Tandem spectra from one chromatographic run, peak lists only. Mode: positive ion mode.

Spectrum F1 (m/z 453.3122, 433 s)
Peak m/z, Height
89.0631, 66
133.0914, 93
205.0583, 39
233.0809, 51
251.0674, 54
277.1027, 44
450.3045, 346
450.8055, 284
451.3069, 142
453.3131, 1000

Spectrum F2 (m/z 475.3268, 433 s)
Peak m/z, Height
89.0620, 30
133.0918, 47
154.0941, 47
251.0917, 31
321.1425, 27
472.3188, 166
472.8199, 174
473.2885, 53
473.3638, 996
475.3263, 1000

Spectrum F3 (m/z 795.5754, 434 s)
Peak m/z, Height
133.0930, 8
177.1191, 6
792.5052, 6
792.9995, 7
793.4974, 9
793.5582, 11
795.5755, 1000

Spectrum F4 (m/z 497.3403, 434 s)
Peak m/z, Height
89.0609, 34
133.0919, 33
241.2256, 23
251.0908, 19
433.2104, 21
451.2308, 20
494.3300, 150
494.8347, 127
495.3320, 68
497.3394, 1000

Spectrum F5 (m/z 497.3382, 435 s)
Peak m/z, Height
89.0585, 20
133.0891, 55
144.0807, 20
177.1204, 23
241.2275, 31
340.2346, 19
494.3297, 128
494.8325, 81
495.3333, 52
497.3386, 1000

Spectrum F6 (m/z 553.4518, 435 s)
Peak m/z, Height
89.0620, 51
133.0908, 148
144.0830, 21
177.1204, 74
551.3754, 1000

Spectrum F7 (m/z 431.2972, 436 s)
Peak m/z, Height
89.0613, 58
149.0653, 64
233.0805, 60
251.0867, 69
277.1029, 65
406.2771, 47
428.2867, 485
428.7866, 410
429.3340, 1000
431.2964, 540

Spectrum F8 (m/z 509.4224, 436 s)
Peak m/z, Height
85.1025, 26
89.0612, 109
133.0896, 113
177.1185, 64
507.3470, 1000

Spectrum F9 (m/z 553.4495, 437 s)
Peak m/z, Height
85.1038, 36
89.0616, 163
133.0641, 36
133.0895, 286
134.0923, 29
177.1205, 125
371.2377, 42
527.3248, 32
551.3743, 1000
551.8456, 29

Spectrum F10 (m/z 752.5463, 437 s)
Peak m/z, Height
749.4807, 18
752.5457, 1000

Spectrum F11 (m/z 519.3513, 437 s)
Peak m/z, Height
89.0618, 30
133.0905, 38
177.1160, 16
333.1988, 20
362.2470, 15
516.3425, 100
516.8484, 56
517.3895, 583
517.8490, 13
519.3498, 1000

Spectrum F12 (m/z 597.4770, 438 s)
Peak m/z, Height
85.1045, 125
89.0615, 432
133.0899, 1000
149.0640, 177
163.0817, 185
177.1191, 454
233.0871, 281
381.1082, 346
479.1817, 250
595.4000, 818

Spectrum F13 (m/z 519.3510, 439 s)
Peak m/z, Height
516.3403, 43
516.8436, 37
517.3889, 1000
519.3497, 365

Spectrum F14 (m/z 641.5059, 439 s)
Peak m/z, Height
89.0619, 693
117.0941, 90
127.1523, 102
133.0900, 1000
134.0927, 97
177.1179, 593
221.1459, 125
638.3943, 132
639.4269, 632
639.8995, 121

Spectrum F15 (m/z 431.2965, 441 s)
Peak m/z, Height
428.2873, 75
428.7886, 68
429.3339, 1000
431.2953, 82

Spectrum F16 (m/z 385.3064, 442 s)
Peak m/z, Height
161.0683, 23
163.0367, 30
207.0597, 47
233.0785, 35
251.0914, 98
271.1390, 21
277.1053, 61
321.1330, 24
362.2457, 39
385.3065, 1000

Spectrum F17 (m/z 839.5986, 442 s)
Peak m/z, Height
133.0886, 6
501.2764, 21
837.5853, 14
839.5981, 1000

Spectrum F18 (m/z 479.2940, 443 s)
Peak m/z, Height
137.0043, 435
147.0248, 63
191.0172, 194
201.0016, 104
219.0129, 1000
220.0160, 85
237.0248, 103
275.0786, 66
293.0891, 86
349.1538, 73

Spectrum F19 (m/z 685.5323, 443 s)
Peak m/z, Height
89.0621, 334
113.1348, 94
133.0902, 1000
134.0932, 94
177.1183, 562
183.2188, 155
271.2747, 84
325.2131, 93
682.4244, 79
683.4419, 130

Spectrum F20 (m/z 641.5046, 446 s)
Peak m/z, Height
89.0617, 102
133.0898, 205
177.1192, 91
325.2101, 1000
326.2133, 157
337.1168, 743
338.1211, 131
339.1229, 29
428.2845, 28
639.4323, 30

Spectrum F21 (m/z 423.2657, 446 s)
Peak m/z, Height
134.9884, 104
153.0000, 449
162.9847, 337
180.9961, 1000
181.9996, 47
199.0074, 161
237.0608, 48

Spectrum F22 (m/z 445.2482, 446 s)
Peak m/z, Height
179.0741, 119
259.0435, 103
315.1082, 132
333.1189, 87
343.1759, 36
371.1732, 34
389.1836, 198
390.1873, 33
443.3497, 1000
445.2479, 449

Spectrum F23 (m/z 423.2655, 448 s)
Peak m/z, Height
134.9885, 120
152.9999, 490
162.9847, 350
180.9960, 1000
181.9994, 47
199.0072, 158
237.0607, 43

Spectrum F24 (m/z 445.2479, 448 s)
Peak m/z, Height
179.0740, 68
259.0433, 69
315.1079, 80
333.1190, 55
343.1769, 21
389.1833, 117
390.1873, 22
443.3497, 1000
445.2477, 240

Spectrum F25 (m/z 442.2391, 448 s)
Peak m/z, Height
177.0347, 127
179.0744, 624
180.9964, 181
259.0433, 510
287.1104, 146
315.1082, 694
333.1187, 408
343.1772, 190
371.1732, 145
389.1831, 1000

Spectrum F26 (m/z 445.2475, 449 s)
Peak m/z, Height
179.0741, 40
259.0438, 34
315.1078, 42
333.1187, 28
389.1833, 57
443.3491, 1000
445.2473, 127

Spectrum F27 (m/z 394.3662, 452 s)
Peak m/z, Height
71.0875, 530
89.0611, 850
133.0916, 1000
157.1027, 332
159.1220, 284
195.1301, 965
207.0251, 342
251.0464, 256

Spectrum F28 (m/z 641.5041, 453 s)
Peak m/z, Height
89.0609, 99
133.0898, 173
177.1184, 80
325.2089, 1000
326.2137, 161
337.1165, 706
338.1195, 106

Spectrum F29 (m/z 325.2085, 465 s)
Peak m/z, Height
184.2104, 124
186.2271, 1000
187.2318, 104
325.2080, 190

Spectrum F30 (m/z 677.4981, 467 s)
Peak m/z, Height
337.1150, 275
338.1183, 60
365.1458, 625
366.1508, 95
367.1573, 17
677.5005, 1000

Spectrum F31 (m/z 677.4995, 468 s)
Peak m/z, Height
337.1139, 487
338.1176, 83
365.1458, 991
366.1490, 237
677.4999, 1000

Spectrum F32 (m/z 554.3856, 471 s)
Peak m/z, Height
117.0947, 11
118.1012, 12
447.3130, 19
537.4537, 13
551.3611, 47
551.8445, 15
551.8843, 15
552.3803, 20
554.3859, 1000

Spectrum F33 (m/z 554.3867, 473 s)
Peak m/z, Height
89.0643, 11
313.2078, 15
551.3775, 25
551.8774, 21
552.3441, 16
552.3976, 14
554.3859, 1000

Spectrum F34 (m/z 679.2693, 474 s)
Peak m/z, Height
337.1142, 449
338.1170, 80
365.1460, 1000
366.1508, 193
367.1556, 33
677.4987, 563

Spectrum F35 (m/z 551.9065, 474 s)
Peak m/z, Height
337.1127, 84
389.2645, 95
455.3832, 72
549.3916, 1000
550.3887, 308

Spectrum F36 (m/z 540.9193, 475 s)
Peak m/z, Height
117.0939, 1000
133.0908, 920
175.1344, 365
177.1159, 314
389.2574, 671
447.3120, 801
505.3440, 357
506.3496, 357
539.2042, 466
539.3724, 329

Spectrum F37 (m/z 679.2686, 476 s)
Peak m/z, Height
337.1143, 474
338.1160, 113
339.1171, 20
365.1460, 1000
366.1495, 184
367.1497, 26
677.4992, 318

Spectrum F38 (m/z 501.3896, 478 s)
Peak m/z, Height
433.2013, 12
499.3737, 14
501.3886, 1000

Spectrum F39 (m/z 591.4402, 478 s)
Peak m/z, Height
411.3732, 1000
412.3758, 333
413.3772, 66
429.3846, 52
589.4431, 569
591.4459, 50

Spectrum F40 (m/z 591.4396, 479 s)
Peak m/z, Height
133.0870, 23
337.1162, 20
411.3732, 1000
412.3777, 296
413.3805, 35
429.3854, 47
589.4438, 793

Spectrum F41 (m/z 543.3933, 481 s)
Peak m/z, Height
97.0657, 181
115.0780, 799
133.0896, 195
149.0626, 183
175.1373, 175
311.1924, 191
337.1111, 1000
445.2933, 193
447.2976, 162
543.3943, 230

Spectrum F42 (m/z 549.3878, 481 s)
Peak m/z, Height
233.0833, 34
337.1138, 222
338.1208, 45
505.3398, 29
545.4173, 29
546.4202, 695
547.3790, 165
547.4239, 253
549.3895, 1000

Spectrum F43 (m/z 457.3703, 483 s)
Peak m/z, Height
133.1039, 90
149.0615, 118
215.1510, 100
403.3466, 91
421.3599, 621
422.3604, 207
437.3532, 130
439.3698, 355
440.3783, 93
455.3619, 1000

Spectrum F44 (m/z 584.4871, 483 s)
Peak m/z, Height
89.0627, 516
133.0881, 578
177.1176, 1000
365.1453, 301
395.2130, 477
483.3869, 387
531.2528, 563
567.4553, 414
584.4944, 305

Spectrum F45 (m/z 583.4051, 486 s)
Peak m/z, Height
89.0607, 11
117.0920, 20
133.0901, 11
175.1368, 11
389.2606, 12
580.3959, 24
580.9047, 14
581.2983, 12
581.3681, 13
583.4062, 1000

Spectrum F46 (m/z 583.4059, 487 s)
Peak m/z, Height
117.0947, 12
133.1036, 7
135.0841, 8
175.1414, 7
483.3873, 8
580.3951, 18
580.8964, 16
581.3266, 12
583.4056, 1000

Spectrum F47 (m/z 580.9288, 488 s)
Peak m/z, Height
117.0933, 607
133.0891, 558
267.1703, 524
331.2181, 635
337.1149, 765
389.2609, 1000
447.3040, 876
484.3824, 572
577.8815, 524
579.3965, 676

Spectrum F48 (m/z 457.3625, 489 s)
Peak m/z, Height
175.1551, 16
189.1704, 16
421.3555, 57
422.3718, 18
437.3561, 18
438.3566, 16
439.3409, 15
455.3636, 153
457.3617, 1000

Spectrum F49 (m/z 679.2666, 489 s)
Peak m/z, Height
337.1135, 484
338.1165, 74
365.1446, 1000
366.1506, 184
367.1500, 41
677.4308, 26
677.4921, 81

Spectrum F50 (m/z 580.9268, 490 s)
Peak m/z, Height
180.9947, 329
199.0054, 143
233.1830, 136
235.0074, 461
237.0578, 182
244.9895, 217
263.0027, 1000
319.0683, 175
563.3932, 177
579.3663, 189

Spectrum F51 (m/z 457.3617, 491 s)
Peak m/z, Height
127.0394, 75
153.0220, 88
171.0325, 77
199.0285, 272
217.0407, 102
421.3586, 99
439.3486, 41
439.3745, 44
455.3633, 206
457.3606, 1000

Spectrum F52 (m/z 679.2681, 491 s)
Peak m/z, Height
101.0732, 20
337.1126, 422
338.1136, 85
365.1437, 1000
366.1498, 231
367.1519, 36
677.4905, 23

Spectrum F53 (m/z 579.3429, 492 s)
Peak m/z, Height
180.9943, 425
199.0051, 83
216.9946, 73
219.0116, 76
235.0066, 350
237.0579, 83
244.9911, 203
263.0020, 1000
264.0047, 88
319.0662, 138

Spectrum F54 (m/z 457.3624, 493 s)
Peak m/z, Height
105.0357, 27
127.0438, 73
149.0652, 37
153.0231, 100
171.0338, 54
199.0294, 344
217.0385, 40
421.3585, 41
455.3616, 41
457.3614, 1000

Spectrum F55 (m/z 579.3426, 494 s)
Peak m/z, Height
162.9828, 86
180.9943, 470
199.0047, 89
216.9951, 90
219.0107, 92
235.0058, 399
244.9902, 210
263.0017, 1000
264.0055, 90
319.0653, 147

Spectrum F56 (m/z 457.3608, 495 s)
Peak m/z, Height
149.0638, 30
153.0251, 43
169.0212, 65
171.0309, 50
199.0282, 174
457.3597, 1000

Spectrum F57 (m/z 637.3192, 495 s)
Peak m/z, Height
147.1207, 69
337.0307, 298
393.0959, 376
394.0995, 64
525.1922, 342
526.1958, 90
581.2556, 1000
582.2585, 359
583.2631, 72
637.3186, 437

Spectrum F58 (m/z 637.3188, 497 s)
Peak m/z, Height
147.1214, 64
337.0309, 200
393.0954, 340
469.1285, 71
525.1911, 361
526.1943, 80
581.2541, 1000
582.2606, 302
583.2612, 70
637.3196, 361

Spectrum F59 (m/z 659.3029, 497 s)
Peak m/z, Height
657.4645, 100
659.3013, 1000

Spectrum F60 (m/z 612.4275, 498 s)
Peak m/z, Height
175.1364, 15
269.1413, 15
335.2580, 15
337.1122, 12
389.2550, 18
543.2433, 16
561.2574, 16
609.3446, 18
609.4168, 33
612.4263, 1000

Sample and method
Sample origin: Homo sapiens
Acquired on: maXis
Preparation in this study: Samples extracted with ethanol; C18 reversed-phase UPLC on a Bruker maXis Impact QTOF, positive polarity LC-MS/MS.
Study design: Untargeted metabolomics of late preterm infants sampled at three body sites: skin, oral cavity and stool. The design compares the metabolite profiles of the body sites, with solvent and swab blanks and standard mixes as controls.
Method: C18 RP-UPLC maXis Impact positive mode
Material: skin swab
Clinical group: healthy late preterm infant
Tags: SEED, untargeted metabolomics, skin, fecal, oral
